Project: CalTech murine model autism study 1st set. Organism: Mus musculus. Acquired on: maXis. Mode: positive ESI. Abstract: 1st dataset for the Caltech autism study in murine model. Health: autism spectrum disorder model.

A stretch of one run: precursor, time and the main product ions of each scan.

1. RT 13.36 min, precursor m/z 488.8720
80.949   492; 90.977   251; 158.965   431; 161.018   123; 184.887   223; 216.922   999; 226.955   796; 246.861   151;
267.061   166; 286.834   147; 300.807   151; 352.790   251; 352.904   133; 354.888   161; 362.919   170; 421.899   128;
423.018   151; 487.325   578

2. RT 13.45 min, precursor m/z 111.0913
97.009   809; 100.014   148; 106.003   201; 106.014   180; 107.012   132; 111.090   999

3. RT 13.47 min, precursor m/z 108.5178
107.058   359; 108.053   219; 108.078   999

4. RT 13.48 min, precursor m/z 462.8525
80.955   211; 90.978   144; 125.033   158; 158.927   158; 158.964   324; 167.927   112; 208.897   126; 216.922   153;
218.919   117; 222.984   185; 226.910   140; 226.955   999; 268.823   112; 294.936   144; 326.854   162; 328.950   144;
348.898   144; 460.353   130

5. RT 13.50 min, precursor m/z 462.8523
80.949   208; 90.976   268; 98.920   72; 107.962   87; 158.965   139; 184.879   64; 200.818   74; 200.952   89;
203.954   62; 208.879   55; 226.953   999; 270.969   99; 281.113   87; 293.869   64; 297.097   69; 306.999   64;
378.937   79; 431.778   69

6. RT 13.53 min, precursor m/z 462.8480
82.947   126; 90.976   577; 107.966   200; 158.963   490; 175.038   97; 184.883   171; 198.034   103; 218.915   90;
226.948   999; 298.976   100; 299.073   97; 308.896   122; 326.876   126; 336.783   87; 346.112   93; 385.015   97;
394.967   90; 460.296   90

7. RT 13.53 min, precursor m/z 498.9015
80.948   464; 138.906   122; 158.963   821; 167.009   150; 176.124   141; 184.887   230; 216.922   305; 226.952   999;
227.956   122; 294.938   291; 298.974   178; 307.005   192; 315.960   127; 362.932   460; 374.894   131; 430.912   244;
451.816   169; 496.830   160

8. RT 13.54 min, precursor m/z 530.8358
80.947   194; 87.973   117; 104.011   105; 158.963   431; 184.886   97; 191.024   117; 216.923   97; 218.918   89;
221.070   124; 226.915   117; 226.954   999; 274.086   97; 307.011   93; 310.829   152; 325.126   89; 362.931   159;
492.052   155; 529.322   97

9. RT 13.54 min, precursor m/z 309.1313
80.948   150; 82.945   188; 89.989   68; 90.977   317; 97.085   59; 107.950   76; 124.087   59; 138.903   88;
165.923   62; 174.081   71; 174.923   82; 175.032   88; 235.169   79; 242.868   88; 268.988   112; 270.058   65;
307.166   79; 309.131   999

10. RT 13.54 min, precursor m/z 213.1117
96.923   38; 132.079   49; 142.039   61; 169.082   59; 188.146   44; 213.113   999

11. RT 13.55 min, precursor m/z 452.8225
80.949   239; 90.975   266; 138.905   78; 158.965   410; 184.889   185; 190.019   72; 211.919   84; 216.890   111;
216.924   999; 217.926   75; 218.910   174; 226.952   508; 236.925   75; 244.833   75; 257.007   90; 284.910   147;
286.841   75; 308.087   81

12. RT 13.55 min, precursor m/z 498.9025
128.956   158; 135.001   72; 138.980   75; 146.028   77; 158.963   215; 162.994   80; 184.893   175; 207.042   80;
209.089   72; 216.923   235; 226.893   80; 226.951   999; 227.954   80; 296.112   72; 298.861   109; 333.831   80;
365.083   72; 453.255   72

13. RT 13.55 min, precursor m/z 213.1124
139.969   36; 166.926   77; 172.087   86; 173.093   89; 186.104   53; 187.849   50; 196.093   64; 198.060   42;
213.114   999

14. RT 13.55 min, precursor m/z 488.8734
80.948   125; 90.977   725; 108.989   120; 128.954   125; 135.003   168; 158.965   135; 210.963   120; 216.102   125;
216.925   269; 226.954   999; 256.833   125; 352.800   264; 352.898   538; 354.885   274; 356.230   125; 356.827   120;
420.883   226; 487.318   898

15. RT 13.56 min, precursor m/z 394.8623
101.071   73; 107.970   67; 108.970   82; 151.001   117; 158.962   542; 160.968   73; 175.037   117; 189.016   76;
190.021   102; 216.923   149; 218.922   76; 226.951   999; 227.954   99; 268.856   70; 355.152   76; 359.150   82;
393.190   157; 393.207   140

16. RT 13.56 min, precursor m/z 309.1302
80.950   89; 82.945   89; 138.909   97; 152.079   81; 158.962   124; 184.892   170; 190.903   70; 201.010   43;
220.003   97; 226.930   77; 242.850   108; 263.889   120; 268.130   97; 307.170   85; 307.226   101; 307.291   120;
309.131   999

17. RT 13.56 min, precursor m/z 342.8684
80.948   638; 90.976   479; 107.969   86; 114.009   122; 204.984   104; 206.895   136; 216.923   999; 217.921   235;
218.923   344; 237.999   149; 252.888   122; 272.977   81; 273.099   149; 277.008   81; 281.846   113; 303.849   108;
341.196   81; 341.268   398

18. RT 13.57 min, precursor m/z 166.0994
81.040   66; 124.087   431; 125.084   150; 148.088   144; 149.081   84; 149.111   93; 166.098   999

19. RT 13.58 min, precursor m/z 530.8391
80.947   144; 90.976   300; 104.005   103; 158.967   460; 162.998   175; 177.002   133; 202.022   106; 226.925   186;
226.952   999; 232.894   114; 296.865   156; 315.961   118; 345.115   167; 345.240   106; 347.833   140; 362.926   213;
372.992   129; 492.098   110

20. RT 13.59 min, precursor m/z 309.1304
80.948   115; 82.945   232; 102.073   80; 137.110   118; 140.905   83; 158.941   70; 187.000   67; 190.025   115;
226.958   95; 241.107   73; 242.921   57; 243.941   54; 251.150   67; 267.976   60; 285.029   57; 307.112   57;
307.145   124; 309.132   999

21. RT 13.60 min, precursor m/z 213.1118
87.976   55; 101.072   39; 153.108   39; 213.114   999

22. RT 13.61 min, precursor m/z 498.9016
80.949   421; 90.974   218; 128.954   105; 158.961   392; 165.000   138; 180.191   129; 206.889   210; 216.917   267;
218.925   150; 226.955   999; 240.967   105; 294.953   129; 332.843   162; 362.929   109; 363.929   109; 430.014   113;
440.995   138; 496.094   129

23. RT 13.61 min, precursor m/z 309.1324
80.948   212; 82.945   104; 90.977   141; 156.982   91; 172.006   54; 175.003   64; 175.043   98; 184.885   108;
190.021   131; 208.887   37; 242.127   71; 248.988   71; 265.125   71; 268.985   87; 309.131   999

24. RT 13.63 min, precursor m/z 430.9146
80.945   73; 90.976   235; 134.022   57; 158.961   225; 206.892   79; 208.887   75; 216.933   61; 217.036   69;
226.912   63; 226.951   999; 227.960   65; 252.874   93; 294.934   57; 302.991   59; 346.998   69; 361.010   59;
362.914   176; 429.320   107

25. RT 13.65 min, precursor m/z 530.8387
80.946   124; 90.978   257; 140.993   101; 158.964   365; 162.998   101; 166.982   136; 196.851   101; 216.922   101;
222.954   109; 226.954   999; 240.973   101; 261.010   140; 298.989   167; 306.824   117; 322.964   218; 384.815   109;
440.262   140; 484.972   187

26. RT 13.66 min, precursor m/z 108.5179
99.512   999

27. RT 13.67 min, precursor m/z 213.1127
93.940   85; 113.016   116; 129.052   63; 154.123   91; 170.072   60; 184.091   72; 197.096   78; 213.111   999

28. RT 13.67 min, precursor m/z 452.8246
80.942   159; 90.976   264; 104.006   139; 158.968   245; 184.892   192; 185.986   135; 216.885   216; 216.921   999;
217.081   130; 218.922   192; 226.953   288; 286.088   144; 286.898   159; 291.864   168; 312.980   135; 326.943   125;
408.026   173; 450.285   255

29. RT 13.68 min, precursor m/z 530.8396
80.945   122; 90.977   339; 158.921   80; 158.957   165; 175.038   88; 176.973   85; 184.888   114; 200.952   97;
220.957   102; 226.952   999; 270.978   142; 294.957   91; 334.813   77; 342.988   83; 354.793   77; 361.020   105;
395.758   80; 405.987   120

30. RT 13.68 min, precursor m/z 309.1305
80.948   145; 90.973   69; 116.975   100; 140.905   152; 184.882   72; 220.844   90; 226.246   65; 240.102   62;
240.901   107; 242.837   93; 242.902   72; 251.012   69; 255.096   79; 262.915   55; 309.132   999

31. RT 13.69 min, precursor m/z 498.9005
90.976   121; 156.957   103; 158.964   88; 160.935   97; 177.012   94; 216.918   197; 226.950   999; 271.128   88;
283.977   118; 294.943   166; 306.921   91; 362.934   151; 367.191   82; 384.699   82; 430.915   185; 470.124   88;
496.794   91; 497.383   124

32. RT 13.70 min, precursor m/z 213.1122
170.192   29; 172.084   38; 173.098   38; 213.113   999

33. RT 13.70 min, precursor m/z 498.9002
80.947   179; 158.965   244; 162.995   122; 184.885   183; 206.896   179; 216.922   268; 226.953   999; 252.910   106;
260.988   130; 264.848   106; 294.933   118; 339.146   142; 360.968   118; 362.924   674; 381.230   118; 405.451   110;
415.220   118; 433.015   138

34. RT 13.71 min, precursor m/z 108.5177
98.952   999

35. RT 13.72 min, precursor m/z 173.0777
130.058   154; 131.082   68; 151.942   36; 173.079   999

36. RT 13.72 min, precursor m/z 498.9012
80.948   163; 90.976   284; 107.968   201; 158.964   376; 162.994   117; 164.010   159; 206.899   134; 216.922   305;
226.951   999; 302.803   125; 318.091   125; 362.925   811; 365.857   125; 367.177   117; 371.939   125; 382.860   125;
408.750   125; 430.873   121

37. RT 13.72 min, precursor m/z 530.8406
90.976   455; 96.923   158; 107.956   130; 135.006   135; 141.073   163; 158.963   483; 184.888   446; 190.926   135;
199.002   172; 206.893   242; 226.952   999; 254.873   130; 306.922   149; 324.869   158; 362.934   177; 395.898   163;
443.980   139; 528.359   149

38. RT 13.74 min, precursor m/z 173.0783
130.059   102; 158.086   89; 169.946   35; 173.078   999

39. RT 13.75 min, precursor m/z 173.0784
130.057   45; 139.114   76; 173.081   999

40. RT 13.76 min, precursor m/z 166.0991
80.947   63; 107.061   60; 108.969   60; 124.087   819; 125.074   144; 125.091   76; 125.107   46; 134.075   109;
148.083   68; 150.068   93; 166.099   999

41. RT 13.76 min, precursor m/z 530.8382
82.947   114; 90.977   233; 132.986   103; 158.964   297; 162.993   164; 185.896   149; 226.949   999; 259.118   111;
267.061   99; 292.830   103; 315.964   229; 326.880   133; 336.808   111; 362.928   153; 364.854   271; 382.787   114;
392.894   130; 527.414   122

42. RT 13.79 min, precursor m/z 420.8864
82.945   190; 90.979   322; 158.964   446; 180.901   145; 208.892   149; 216.922   999; 218.888   111; 218.915   227;
225.023   128; 226.948   962; 227.951   173; 254.986   149; 262.982   128; 352.077   116; 354.166   116; 354.869   132;
385.938   116; 419.279   165

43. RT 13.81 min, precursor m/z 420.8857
80.948   247; 82.932   93; 90.978   243; 108.044   100; 133.086   120; 158.964   177; 168.029   100; 184.034   93;
208.890   104; 216.924   999; 218.922   216; 226.954   964; 253.021   120; 284.811   104; 315.118   170; 352.903   154;
375.303   120; 419.291   108

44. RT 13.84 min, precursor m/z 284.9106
80.949   490; 82.946   278; 90.976   333; 158.964   322; 159.992   110; 216.924   999; 218.918   143; 228.895   91;
230.891   146; 233.901   143; 235.896   95; 242.087   106; 252.917   95; 261.893   139; 279.895   201; 280.907   128;
283.159   106; 283.211   128

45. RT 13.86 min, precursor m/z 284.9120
80.949   555; 82.945   269; 90.972   166; 148.970   132; 150.105   158; 164.107   111; 168.036   94; 169.037   162;
215.093   68; 216.922   999; 218.922   303; 223.036   98; 226.957   145; 234.896   98; 261.894   209; 262.891   188;
279.913   128; 283.178   107

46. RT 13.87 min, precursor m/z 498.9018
90.976   289; 132.988   89; 158.967   170; 159.964   63; 162.999   113; 186.048   66; 216.920   94; 224.980   79;
226.951   999; 259.093   76; 294.934   68; 298.977   118; 326.880   73; 362.891   89; 362.924   92; 388.834   73;
391.192   97; 497.310   142

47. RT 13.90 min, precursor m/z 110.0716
109.077   999; 110.070   688

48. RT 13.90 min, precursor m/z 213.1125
108.068   50; 129.048   71; 150.077   59; 175.914   48; 184.102   55; 187.074   48; 198.027   82; 213.111   999

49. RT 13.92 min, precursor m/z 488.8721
90.975   100; 158.017   93; 158.961   370; 216.923   999; 218.921   166; 226.038   123; 226.953   676; 284.819   93;
328.930   93; 350.872   90; 352.871   93; 352.908   143; 353.902   100; 354.910   127; 362.924   123; 420.880   146;
486.903   107; 487.326   443

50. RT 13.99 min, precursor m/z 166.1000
80.947   90; 81.033   106; 84.041   53; 107.058   115; 107.964   86; 109.079   143; 124.088   618; 125.073   233;
125.103   94; 138.102   61; 139.095   78; 148.088   225; 166.097   999

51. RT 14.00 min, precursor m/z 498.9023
90.976   141; 96.917   75; 125.912   73; 130.972   78; 158.968   238; 162.992   80; 182.016   113; 216.923   151;
224.881   70; 226.952   999; 262.951   70; 294.925   85; 312.920   80; 362.936   186; 385.947   85; 432.844   85;
495.838   88; 497.256   70

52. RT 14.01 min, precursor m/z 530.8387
90.977   222; 148.941   81; 158.964   240; 159.962   72; 161.162   97; 171.987   69; 188.912   83; 216.921   116;
226.926   106; 226.953   999; 240.969   69; 269.005   76; 282.913   81; 294.950   116; 315.971   76; 362.941   74;
363.790   86; 529.194   72

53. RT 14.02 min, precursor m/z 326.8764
82.943   65; 90.976   999; 104.006   62; 107.961   65; 108.986   56; 116.973   54; 158.963   814; 190.900   79;
192.873   77; 210.887   65; 216.926   183; 233.901   75; 257.014   54; 261.898   294; 264.891   92; 279.903   164;
281.877   79; 281.904   77

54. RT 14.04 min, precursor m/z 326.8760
80.945   109; 90.976   999; 92.981   65; 135.001   109; 158.964   894; 190.902   63; 193.875   73; 209.089   65;
216.886   67; 216.925   190; 218.921   87; 238.880   65; 244.885   57; 248.896   57; 260.947   97; 261.896   109;
284.812   57; 284.908   133

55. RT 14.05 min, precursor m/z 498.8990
80.946   69; 90.975   387; 145.000   62; 158.963   314; 159.970   66; 181.081   71; 216.918   76; 219.925   64;
226.949   999; 233.916   64; 235.951   76; 294.941   101; 334.937   71; 362.929   305; 366.946   62; 430.904   71;
441.736   71; 460.953   66

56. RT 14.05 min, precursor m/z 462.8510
90.976   550; 123.054   72; 132.986   67; 158.964   659; 175.030   59; 184.900   57; 198.030   69; 226.950   999;
227.199   97; 243.924   59; 294.944   64; 324.907   74; 327.880   62; 362.183   62; 378.882   77; 378.991   67;
392.995   72; 461.015   89

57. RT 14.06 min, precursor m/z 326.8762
90.976   999; 150.932   43; 151.100   56; 158.963   652; 175.106   51; 190.907   51; 206.892   51; 208.886   51;
216.922   79; 218.923   61; 238.878   74; 243.877   47; 261.897   127; 262.902   85; 263.885   84; 279.907   71;
282.048   50; 286.993   47

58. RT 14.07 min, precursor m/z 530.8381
90.973   138; 135.001   80; 156.011   87; 158.964   527; 184.887   199; 190.022   90; 199.000   80; 206.890   96;
216.922   145; 226.950   999; 298.972   80; 316.965   173; 327.889   122; 362.925   93; 394.797   96; 394.877   84;
406.778   84; 529.312   90

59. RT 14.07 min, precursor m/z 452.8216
80.947   572; 90.960   97; 90.979   352; 107.968   145; 158.959   84; 174.994   92; 184.882   123; 216.923   999;
218.917   167; 226.951   273; 228.995   154; 247.041   114; 248.894   119; 260.919   119; 261.928   119; 273.027   106;
347.920   106; 386.977   123

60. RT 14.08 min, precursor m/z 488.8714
80.946   128; 90.980   412; 148.936   165; 158.961   226; 184.888   122; 216.890   155; 216.923   554; 218.920   283;
226.952   999; 352.901   175; 360.970   115; 401.068   138; 420.774   122; 420.892   230; 429.196   149; 486.356   122;
487.322   422; 487.357   240
